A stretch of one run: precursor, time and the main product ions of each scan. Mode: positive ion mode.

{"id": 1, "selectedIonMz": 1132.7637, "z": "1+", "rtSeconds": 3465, "peakList": [[1115.930,999],[629.694,462],[628.678,320],[953.971,157],[971.847,152],[647.755,121],[1115.325,92],[760.459,85],[309.270,64],[809.895,53]]}

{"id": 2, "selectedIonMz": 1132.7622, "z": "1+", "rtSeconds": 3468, "peakList": [[1114.850,999],[628.603,681],[952.805,166],[970.804,151],[721.717,128],[646.762,116],[790.764,108],[720.711,67],[808.824,51],[610.776,39]]}

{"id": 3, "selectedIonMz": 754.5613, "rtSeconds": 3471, "peakList": [[390.307,999],[391.310,750],[389.304,485],[365.265,169],[364.267,136],[366.266,78],[613.557,62],[363.288,61],[266.284,44],[267.287,42]]}

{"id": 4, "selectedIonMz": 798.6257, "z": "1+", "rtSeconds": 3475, "peakList": [[184.046,999],[185.024,166],[738.550,129],[755.616,97],[739.618,90],[186.036,39],[657.689,28],[614.554,24],[780.736,18],[615.613,15]]}

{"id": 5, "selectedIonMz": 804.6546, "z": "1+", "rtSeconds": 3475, "peakList": [[184.072,999],[185.076,315],[186.077,294],[187.081,62],[663.523,52],[164.007,40],[124.999,35],[619.569,31],[641.548,25],[745.510,21]]}

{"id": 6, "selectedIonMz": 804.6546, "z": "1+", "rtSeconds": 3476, "peakList": [[619.602,999],[663.611,487],[746.743,290],[786.649,132],[745.652,101],[184.051,85],[391.276,68],[761.535,63],[444.401,57],[390.256,48]]}

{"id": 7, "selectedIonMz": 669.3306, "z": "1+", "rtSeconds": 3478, "peakList": [[652.357,999],[295.285,735],[340.008,333],[651.717,264],[650.867,89],[277.308,84],[613.450,25],[294.318,20],[193.231,15],[153.141,10]]}

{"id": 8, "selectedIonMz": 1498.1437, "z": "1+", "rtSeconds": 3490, "peakList": [[749.933,999],[1498.162,869],[748.750,704],[751.407,660],[720.912,575],[746.627,527],[722.870,441],[777.679,440],[1240.641,427],[745.787,327]]}

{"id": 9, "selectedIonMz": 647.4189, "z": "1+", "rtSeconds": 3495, "peakList": [[591.357,999],[535.294,799],[647.420,669],[479.232,361],[423.170,59]]}

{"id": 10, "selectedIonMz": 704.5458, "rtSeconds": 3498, "peakList": [[311.293,999],[227.199,896],[340.291,730],[184.072,630],[341.294,475],[314.276,460],[339.288,406],[313.272,330],[283.262,323],[255.231,276]]}

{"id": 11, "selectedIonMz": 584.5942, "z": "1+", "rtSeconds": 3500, "peakList": [[566.678,999],[468.570,180],[496.591,178],[482.578,177],[454.542,168],[524.613,160],[538.645,131],[440.524,125],[284.329,90],[299.352,85]]}

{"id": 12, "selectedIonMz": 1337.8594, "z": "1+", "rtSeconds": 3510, "peakList": [[773.738,999],[772.637,821],[770.696,803],[771.711,492],[801.740,346],[1320.916,255],[1118.065,183],[1060.707,154],[631.754,129],[769.144,123]]}

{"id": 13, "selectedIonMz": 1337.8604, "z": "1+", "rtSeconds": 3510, "peakList": [[772.742,999],[1320.025,598],[1116.884,506],[770.833,449],[1134.823,377],[954.850,362],[768.505,235],[971.657,227],[800.642,208],[786.542,189]]}

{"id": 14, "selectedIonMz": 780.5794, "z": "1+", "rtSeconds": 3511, "peakList": [[639.617,999],[391.301,579],[390.341,505],[392.279,237],[762.648,147],[761.662,32],[393.266,23],[394.342,22],[737.499,19],[611.625,10]]}

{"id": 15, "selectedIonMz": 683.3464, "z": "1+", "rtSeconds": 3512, "peakList": [[309.330,999],[666.416,979],[665.774,481],[340.018,311],[627.570,157],[664.493,68],[537.584,68],[536.648,41],[559.734,33],[412.176,33]]}

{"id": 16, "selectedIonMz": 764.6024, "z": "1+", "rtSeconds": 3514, "peakList": [[184.021,999],[185.023,290],[186.055,109],[378.270,36],[387.351,10]]}

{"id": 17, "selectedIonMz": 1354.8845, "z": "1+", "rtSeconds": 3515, "peakList": [[788.690,999],[789.640,641],[787.747,219],[786.792,153],[770.754,140],[746.776,120],[566.745,117],[771.758,99],[567.734,82],[747.795,67]]}

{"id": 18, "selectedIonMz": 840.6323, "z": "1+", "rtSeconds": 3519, "peakList": [[184.077,999],[655.624,330],[185.049,224],[186.087,78],[742.773,17],[525.491,12],[556.476,12],[822.869,11]]}

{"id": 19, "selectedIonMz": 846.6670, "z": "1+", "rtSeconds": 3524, "peakList": [[705.690,999],[661.694,442],[788.710,330],[184.062,257],[787.674,130],[660.687,48],[659.683,31],[828.772,28],[829.914,22],[786.776,21]]}

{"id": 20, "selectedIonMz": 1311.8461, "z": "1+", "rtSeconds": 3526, "peakList": [[746.806,999],[788.704,509],[772.779,162],[566.687,117],[1293.997,78],[872.925,56],[1108.655,34],[524.561,32],[946.954,32],[309.386,31]]}

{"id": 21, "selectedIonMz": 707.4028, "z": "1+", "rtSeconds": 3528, "peakList": [[351.370,999],[690.252,739],[322.004,336],[333.339,263],[566.645,66],[184.023,55],[688.865,30],[688.113,29],[565.694,21],[651.696,21]]}

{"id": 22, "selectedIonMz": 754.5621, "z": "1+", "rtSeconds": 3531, "peakList": [[393.339,999],[392.331,686],[613.612,580],[394.311,550],[736.641,342],[362.332,238],[361.310,151],[363.299,145],[390.348,48],[365.326,35]]}

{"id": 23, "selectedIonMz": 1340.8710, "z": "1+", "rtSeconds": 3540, "peakList": [[788.717,999],[789.767,669],[772.766,258],[773.730,198],[774.762,95],[552.717,74],[775.758,50],[1323.096,42],[1117.846,39],[956.855,35]]}

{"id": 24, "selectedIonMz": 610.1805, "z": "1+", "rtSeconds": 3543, "peakList": [[355.069,999],[285.008,973],[221.083,806],[281.050,599],[266.998,550],[149.044,532],[400.983,491],[299.060,407],[239.094,230],[147.065,174]]}

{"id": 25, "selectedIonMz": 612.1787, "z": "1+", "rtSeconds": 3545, "peakList": [[357.066,999],[355.068,636],[356.069,392],[221.083,365],[281.050,215],[149.044,192],[285.008,188],[402.980,185],[223.080,157],[287.005,143]]}

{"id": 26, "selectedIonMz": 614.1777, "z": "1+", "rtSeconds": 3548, "peakList": [[357.066,999],[359.064,616],[358.066,460],[223.080,254],[221.083,250],[356.069,245],[355.068,216],[149.044,202],[283.047,193],[287.005,182]]}

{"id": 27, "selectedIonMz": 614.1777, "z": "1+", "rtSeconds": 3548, "peakList": [[357.104,999],[359.080,662],[358.072,463],[356.079,264],[355.080,174],[597.067,114],[581.155,112],[373.149,57],[283.109,46],[557.376,41]]}

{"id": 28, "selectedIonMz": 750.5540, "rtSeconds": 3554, "peakList": [[609.664,999],[390.249,633],[364.364,613],[608.749,462],[663.553,438],[607.630,393],[707.529,338],[732.622,158],[387.314,143],[361.270,126]]}

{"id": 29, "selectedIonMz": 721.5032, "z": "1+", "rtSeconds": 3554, "peakList": [[581.603,999],[184.084,887],[663.550,530],[580.643,507],[185.080,158],[579.655,129],[704.780,65],[607.479,57],[705.642,53],[451.366,36]]}

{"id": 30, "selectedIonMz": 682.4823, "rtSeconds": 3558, "peakList": [[665.557,999],[664.649,290],[549.503,207],[411.381,123],[626.378,115],[409.348,87],[383.388,72],[535.534,65],[609.680,59],[624.573,54]]}

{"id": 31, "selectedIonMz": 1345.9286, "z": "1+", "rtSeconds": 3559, "peakList": [[638.839,999],[1142.926,705],[656.796,662],[818.953,310],[980.888,297],[569.676,146],[762.758,127],[441.151,93],[1288.040,65],[640.651,63]]}

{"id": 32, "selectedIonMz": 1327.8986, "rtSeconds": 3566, "peakList": [[664.499,999],[663.482,594],[665.491,485],[608.441,337],[552.345,243],[496.290,230],[495.279,203],[551.291,167],[607.424,159],[609.400,145]]}

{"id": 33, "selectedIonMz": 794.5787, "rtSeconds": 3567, "peakList": [[184.072,999],[132.138,421],[653.546,310],[164.008,30],[185.077,26],[751.516,24],[631.555,23],[264.266,19],[124.999,17],[390.307,16]]}

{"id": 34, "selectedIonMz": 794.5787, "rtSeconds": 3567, "peakList": [[653.656,999],[184.072,232],[751.606,135],[735.724,76],[652.717,48],[750.711,35],[405.393,34],[734.722,32],[639.809,32],[609.693,31]]}

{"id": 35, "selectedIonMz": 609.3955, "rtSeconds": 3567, "peakList": [[553.359,999],[355.091,544],[552.434,235],[497.311,66],[496.327,43],[281.062,32],[577.197,29],[591.638,27],[371.106,26],[554.047,24]]}

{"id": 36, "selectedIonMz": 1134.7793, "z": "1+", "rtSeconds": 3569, "peakList": [[1116.832,999],[630.643,548],[954.768,150],[972.815,147],[648.628,146],[792.659,75],[810.698,57],[612.617,29],[264.318,13]]}

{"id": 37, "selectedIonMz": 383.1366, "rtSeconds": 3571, "peakList": [[327.077,999],[383.139,245],[328.080,123]]}

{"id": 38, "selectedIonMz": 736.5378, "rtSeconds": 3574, "peakList": [[184.073,999],[185.076,229],[266.283,90],[186.077,65],[607.385,47],[663.453,35],[551.322,35],[292.298,34],[294.314,33],[284.265,32]]}

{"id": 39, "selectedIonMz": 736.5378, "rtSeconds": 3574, "peakList": [[663.494,999],[184.053,888],[185.183,186],[283.298,132],[465.340,124],[551.536,123],[266.324,105],[719.682,105],[284.283,98],[186.094,74]]}

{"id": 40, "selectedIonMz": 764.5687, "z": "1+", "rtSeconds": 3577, "peakList": [[184.084,999],[579.604,586],[185.164,264],[663.554,145],[404.308,99],[746.779,79],[584.780,78],[186.121,51],[264.319,47],[378.329,40]]}

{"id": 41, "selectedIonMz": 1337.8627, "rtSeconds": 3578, "peakList": [[1116.898,999],[972.761,784],[971.699,576],[814.935,521],[810.817,475],[1104.924,424],[1032.840,385],[630.582,371],[812.548,330],[786.768,329]]}

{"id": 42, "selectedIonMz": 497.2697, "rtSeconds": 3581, "peakList": [[497.270,999],[441.208,426],[440.205,371],[384.142,91],[385.145,68],[439.201,45],[383.139,23],[328.079,10],[329.084,6]]}

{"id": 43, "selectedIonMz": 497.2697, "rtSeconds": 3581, "peakList": [[440.290,999],[441.207,632],[439.349,142],[384.214,46],[385.194,23],[383.208,14]]}

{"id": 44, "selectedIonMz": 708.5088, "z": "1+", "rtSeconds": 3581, "peakList": [[552.330,999],[608.392,750],[496.267,515],[551.326,310],[495.263,268],[664.455,138],[607.387,111],[440.202,25],[439.208,17],[653.514,16]]}

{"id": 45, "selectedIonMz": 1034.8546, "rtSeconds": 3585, "peakList": [[371.391,999],[370.410,937],[372.387,322],[353.335,45],[1034.859,23]]}

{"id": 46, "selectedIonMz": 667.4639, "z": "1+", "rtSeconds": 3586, "peakList": [[498.273,999],[499.276,779],[555.339,541],[554.336,448],[497.269,427],[442.211,183],[611.403,155],[441.207,113],[553.333,112],[496.267,106]]}

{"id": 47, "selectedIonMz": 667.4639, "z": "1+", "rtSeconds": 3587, "peakList": [[611.471,999],[610.534,415],[555.481,122],[554.386,75],[609.637,54],[553.301,24],[612.446,11],[649.721,11]]}

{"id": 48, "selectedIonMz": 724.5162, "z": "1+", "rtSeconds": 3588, "peakList": [[364.313,999],[311.333,456],[665.587,391],[361.332,292],[706.643,272],[663.664,129],[664.654,121],[667.662,76],[681.635,59],[707.694,50]]}

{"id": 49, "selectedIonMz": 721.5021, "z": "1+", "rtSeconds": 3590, "peakList": [[184.139,999],[580.781,779],[239.205,175],[185.135,113],[663.440,88],[704.602,59],[694.685,25]]}

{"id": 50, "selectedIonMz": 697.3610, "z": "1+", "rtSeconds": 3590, "peakList": [[323.296,999],[680.235,943],[339.980,261],[305.358,176],[678.886,33],[678.187,25],[209.257,16],[321.875,15],[139.123,14],[151.153,10]]}

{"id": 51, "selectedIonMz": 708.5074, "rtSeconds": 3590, "peakList": [[607.388,999],[551.326,821],[663.451,455],[495.264,252]]}

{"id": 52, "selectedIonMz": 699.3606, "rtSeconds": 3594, "peakList": [[682.433,999],[323.370,638],[681.621,290],[340.163,143],[342.098,102],[341.153,71],[579.676,23],[468.378,18],[635.817,17],[322.117,15]]}

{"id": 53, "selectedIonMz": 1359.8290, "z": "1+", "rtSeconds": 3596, "peakList": [[1359.842,999],[994.714,105],[495.235,49],[1156.793,34],[504.977,21],[1294.807,20],[1044.393,20],[565.618,19],[513.042,19],[739.431,18]]}

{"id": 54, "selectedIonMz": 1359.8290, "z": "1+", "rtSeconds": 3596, "peakList": [[994.813,999],[1156.857,573],[995.908,511],[1157.851,274],[1158.547,33]]}

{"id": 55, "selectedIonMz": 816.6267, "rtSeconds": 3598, "peakList": [[631.652,999],[184.047,929],[185.077,255],[186.081,141],[432.353,129],[385.352,31],[630.766,30],[798.648,23],[469.472,22],[629.719,20]]}

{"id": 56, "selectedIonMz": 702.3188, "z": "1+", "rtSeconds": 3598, "peakList": [[339.288,999],[702.322,730],[313.272,610],[311.256,215],[364.259,128],[390.277,115],[281.249,88],[184.073,74],[95.085,74],[221.888,73]]}

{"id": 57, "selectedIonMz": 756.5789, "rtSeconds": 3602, "peakList": [[392.322,999],[393.325,764],[391.319,498],[364.288,225],[615.568,176],[365.269,172],[363.288,123],[184.073,95],[366.266,71],[95.085,41]]}

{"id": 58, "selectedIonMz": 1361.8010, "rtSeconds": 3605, "peakList": [[996.943,999],[995.769,997],[1158.874,649],[1157.988,569],[997.799,518],[1159.717,387],[995.067,362],[795.679,153],[810.893,130],[796.825,119]]}

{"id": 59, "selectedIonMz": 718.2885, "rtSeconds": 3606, "peakList": [[577.559,999],[184.055,464],[379.248,187],[378.222,170],[699.578,148],[700.617,136],[365.248,83],[393.335,64],[364.235,61],[392.297,61]]}

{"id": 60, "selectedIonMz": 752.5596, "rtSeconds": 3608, "peakList": [[392.325,999],[361.258,226],[734.589,204],[364.276,187],[389.319,100],[611.591,32],[390.367,31],[392.935,27],[665.534,23],[735.603,16]]}

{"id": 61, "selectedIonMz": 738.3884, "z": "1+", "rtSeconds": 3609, "peakList": [[663.448,999],[311.380,379],[266.254,323],[267.318,312],[720.773,273],[378.241,267],[695.651,246],[482.418,189],[295.240,171],[665.508,158]]}

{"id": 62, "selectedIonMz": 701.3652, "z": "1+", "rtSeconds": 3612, "peakList": [[684.516,999],[683.500,509],[324.379,361],[325.386,359],[641.744,219],[323.340,216],[342.046,172],[343.083,127],[305.341,90],[584.879,58]]}

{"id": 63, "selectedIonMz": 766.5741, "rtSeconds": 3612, "peakList": [[406.326,999],[361.277,222],[748.626,208],[378.292,149],[625.568,90],[389.339,60],[392.370,56],[184.028,45],[749.704,22],[404.351,20]]}

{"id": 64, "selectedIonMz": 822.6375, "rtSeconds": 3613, "peakList": [[681.606,999],[184.031,362],[763.631,110],[762.638,44]]}

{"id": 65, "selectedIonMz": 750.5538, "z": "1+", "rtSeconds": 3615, "peakList": [[390.305,999],[663.469,885],[364.309,756],[184.119,720],[609.724,550],[387.435,487],[565.617,269],[664.723,263],[707.646,217],[733.727,157]]}

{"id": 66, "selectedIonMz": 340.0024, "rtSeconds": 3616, "peakList": [[340.003,999],[276.041,213],[130.991,139],[196.982,52],[218.984,27],[121.019,21],[263.011,17],[104.016,16],[216.989,13],[168.987,11]]}

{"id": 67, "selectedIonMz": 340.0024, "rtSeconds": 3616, "peakList": [[276.068,999],[263.033,321],[322.358,188],[219.051,146],[104.106,140],[266.311,106],[197.034,96],[109.092,74],[151.092,49],[216.263,45]]}

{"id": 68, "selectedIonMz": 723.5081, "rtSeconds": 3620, "peakList": [[664.548,999],[667.590,947],[184.082,373],[706.532,311],[663.686,279],[705.754,248],[599.702,215],[185.162,142],[373.119,114],[576.677,108]]}

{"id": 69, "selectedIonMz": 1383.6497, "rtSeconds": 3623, "peakList": [[799.752,999],[1018.076,695],[798.859,602],[681.591,195],[1344.811,189],[1015.743,178],[1374.460,172],[764.013,156],[1320.058,137],[966.794,134]]}

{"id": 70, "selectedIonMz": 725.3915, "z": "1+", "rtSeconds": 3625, "peakList": [[364.245,999],[708.728,573],[363.312,348],[669.582,270],[707.718,240],[365.249,198],[709.589,123],[627.684,123],[585.590,121],[670.557,112]]}

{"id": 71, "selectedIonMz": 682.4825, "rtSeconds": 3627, "peakList": [[664.624,999],[311.302,767],[665.667,666],[312.314,612],[395.371,587],[396.357,562],[341.401,473],[313.275,462],[342.350,388],[646.587,204]]}

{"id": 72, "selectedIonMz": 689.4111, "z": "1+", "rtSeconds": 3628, "peakList": [[633.439,999],[577.377,899],[521.314,338],[184.072,44],[576.364,39],[95.085,28],[111.115,23],[109.100,20],[656.371,19],[181.871,17]]}

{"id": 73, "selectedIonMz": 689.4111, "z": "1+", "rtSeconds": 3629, "peakList": [[633.431,999],[671.689,108],[577.425,89],[672.651,31],[629.567,18],[634.667,17],[670.726,15],[653.760,14],[631.843,14]]}

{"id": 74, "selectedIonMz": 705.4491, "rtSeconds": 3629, "peakList": [[184.072,999],[185.076,102],[311.292,62],[510.982,49],[465.980,42],[463.234,40],[168.150,39],[455.834,39],[508.746,35],[123.111,34]]}

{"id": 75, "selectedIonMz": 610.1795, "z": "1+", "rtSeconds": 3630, "peakList": [[355.068,999],[221.083,350],[285.008,264],[281.050,225],[400.983,173],[149.044,156],[299.060,149],[266.998,139],[239.094,99],[415.035,93]]}

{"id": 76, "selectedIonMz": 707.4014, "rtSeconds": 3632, "peakList": [[690.325,999],[322.006,816],[351.371,813],[184.071,272],[333.395,205],[689.111,107],[651.585,72],[185.045,39],[688.238,37],[337.406,32]]}

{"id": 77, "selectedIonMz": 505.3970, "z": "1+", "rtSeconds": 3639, "peakList": [[487.550,999],[151.131,115],[193.200,106],[137.095,91],[469.556,90],[421.380,87],[488.363,81],[109.112,80],[449.517,75],[337.371,71]]}

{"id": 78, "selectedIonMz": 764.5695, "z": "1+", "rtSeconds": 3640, "peakList": [[184.072,999],[102.127,339],[185.076,260],[186.077,103],[295.317,30],[294.314,28],[124.999,27],[293.301,20],[292.298,18],[579.532,16]]}

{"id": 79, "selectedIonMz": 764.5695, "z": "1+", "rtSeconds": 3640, "peakList": [[579.594,999],[184.061,639],[185.072,132],[721.497,110],[623.627,70],[746.939,55],[186.104,51],[578.762,35],[746.124,33],[577.734,30]]}

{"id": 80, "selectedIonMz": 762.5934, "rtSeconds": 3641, "peakList": [[184.060,999],[621.593,166],[577.538,118],[294.287,56],[185.023,52],[638.694,32],[620.578,25],[292.264,24],[186.042,14],[619.583,13]]}

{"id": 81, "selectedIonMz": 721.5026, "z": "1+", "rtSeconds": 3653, "peakList": [[371.112,999],[184.130,678],[704.843,118],[353.333,107],[703.896,104],[185.148,81],[580.641,49],[663.625,27],[311.342,23],[634.759,23]]}

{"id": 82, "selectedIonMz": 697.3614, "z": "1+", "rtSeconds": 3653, "peakList": [[323.311,999],[680.203,927],[339.974,268],[678.695,34],[677.807,30],[680.916,21],[137.139,10]]}

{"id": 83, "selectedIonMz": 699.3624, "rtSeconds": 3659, "peakList": [[682.534,999],[323.349,710],[681.774,590],[324.365,345],[426.398,334],[425.432,300],[681.026,253],[454.497,246],[552.596,216],[475.337,182]]}

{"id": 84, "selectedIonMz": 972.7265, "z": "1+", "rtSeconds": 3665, "peakList": [[954.879,999],[841.808,602],[630.774,463],[840.802,138],[648.735,134],[895.948,79],[716.436,60],[893.098,60],[912.831,56],[612.719,51]]}

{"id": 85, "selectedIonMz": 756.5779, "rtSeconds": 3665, "peakList": [[367.319,999],[364.291,457],[365.294,301],[615.568,277],[363.288,270],[390.275,177],[339.288,151],[393.296,144],[184.073,117],[392.291,91]]}

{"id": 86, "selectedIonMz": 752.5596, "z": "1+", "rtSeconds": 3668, "peakList": [[709.621,999],[392.295,717],[364.288,217],[361.302,204],[734.737,199],[184.068,131],[389.328,94],[611.740,76],[185.069,70],[390.330,54]]}

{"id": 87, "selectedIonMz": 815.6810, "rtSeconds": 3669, "peakList": [[184.075,999],[797.887,233],[185.077,228],[630.647,189],[186.118,62],[629.703,13],[794.733,11]]}

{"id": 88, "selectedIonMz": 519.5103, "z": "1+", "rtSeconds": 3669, "peakList": [[109.101,999],[123.116,945],[137.132,942],[95.085,688],[151.147,518],[97.100,502],[111.116,444],[183.137,430],[165.163,355],[501.501,309]]}

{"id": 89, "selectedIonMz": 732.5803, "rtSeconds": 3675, "peakList": [[184.073,999],[368.323,438],[340.291,387],[369.325,322],[339.288,252],[341.294,243],[367.319,227],[591.569,147],[365.263,70],[393.294,65]]}

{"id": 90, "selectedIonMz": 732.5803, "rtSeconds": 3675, "peakList": [[591.600,999],[393.316,615],[365.258,597],[364.299,477],[714.588,437],[392.326,386],[394.278,341],[366.273,332],[368.330,199],[184.075,194]]}

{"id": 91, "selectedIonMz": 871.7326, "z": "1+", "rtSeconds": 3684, "peakList": [[686.723,999],[812.702,705],[813.693,640],[853.675,121],[688.708,120],[811.755,85],[689.662,81],[685.766,75],[687.515,66],[730.513,47]]}

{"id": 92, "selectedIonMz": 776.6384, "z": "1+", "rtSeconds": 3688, "peakList": [[184.073,999],[652.598,238],[185.076,215],[186.077,82],[124.999,37],[146.981,36],[612.607,11]]}

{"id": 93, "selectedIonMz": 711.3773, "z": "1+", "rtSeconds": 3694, "peakList": [[337.318,999],[694.184,868],[340.019,303],[319.312,239],[565.681,121],[655.550,111],[587.621,82],[692.686,82],[342.373,50],[336.344,46]]}

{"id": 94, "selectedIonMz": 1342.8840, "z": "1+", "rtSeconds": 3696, "peakList": [[775.727,999],[774.770,910],[875.846,527],[749.883,490],[748.821,455],[1324.267,351],[1324.986,340],[776.807,280],[748.162,277],[874.919,269]]}

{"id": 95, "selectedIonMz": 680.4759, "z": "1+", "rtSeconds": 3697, "peakList": [[624.469,999],[662.530,800],[663.652,451],[311.328,433],[623.516,204],[645.760,177],[622.591,141],[568.433,120],[537.452,110],[617.750,76]]}

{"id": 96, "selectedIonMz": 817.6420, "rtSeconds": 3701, "peakList": [[184.083,999],[185.045,187],[632.654,141],[799.830,68],[186.089,60],[631.662,14],[758.279,10],[187.132,10]]}

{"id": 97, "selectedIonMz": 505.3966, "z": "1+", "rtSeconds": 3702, "peakList": [[487.572,999],[109.128,102],[123.110,94],[151.088,88],[486.736,79],[488.416,50],[111.093,45],[445.531,44],[449.536,42],[309.355,40]]}

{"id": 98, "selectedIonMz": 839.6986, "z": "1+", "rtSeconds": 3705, "peakList": [[184.042,999],[469.514,708],[780.598,452],[468.508,414],[821.698,282],[654.564,270],[470.477,176],[779.606,138],[656.576,68],[653.698,30]]}

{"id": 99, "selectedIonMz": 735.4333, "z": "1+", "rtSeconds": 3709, "peakList": [[379.419,999],[718.499,415],[361.423,357],[322.016,287],[184.068,228],[717.872,118],[594.776,43],[717.127,34],[716.201,18],[185.102,17]]}

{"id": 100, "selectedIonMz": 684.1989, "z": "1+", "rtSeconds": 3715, "peakList": [[341.016,999],[359.027,703],[355.069,639],[221.084,422],[429.087,401],[149.044,265],[225.042,250],[281.050,180],[285.009,161],[400.983,158]]}

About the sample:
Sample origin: Homo sapiens
Mass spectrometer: LTQ Orbitrap Velos
Run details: method: lipidomics, positive mode, HSS T3 column, LTQ Orbitrap Velos; treatment: mock infection; extract: MPLEx chloroform phase (lipids); material: primary human microvascular endothelial cells; time: 12 h
Title: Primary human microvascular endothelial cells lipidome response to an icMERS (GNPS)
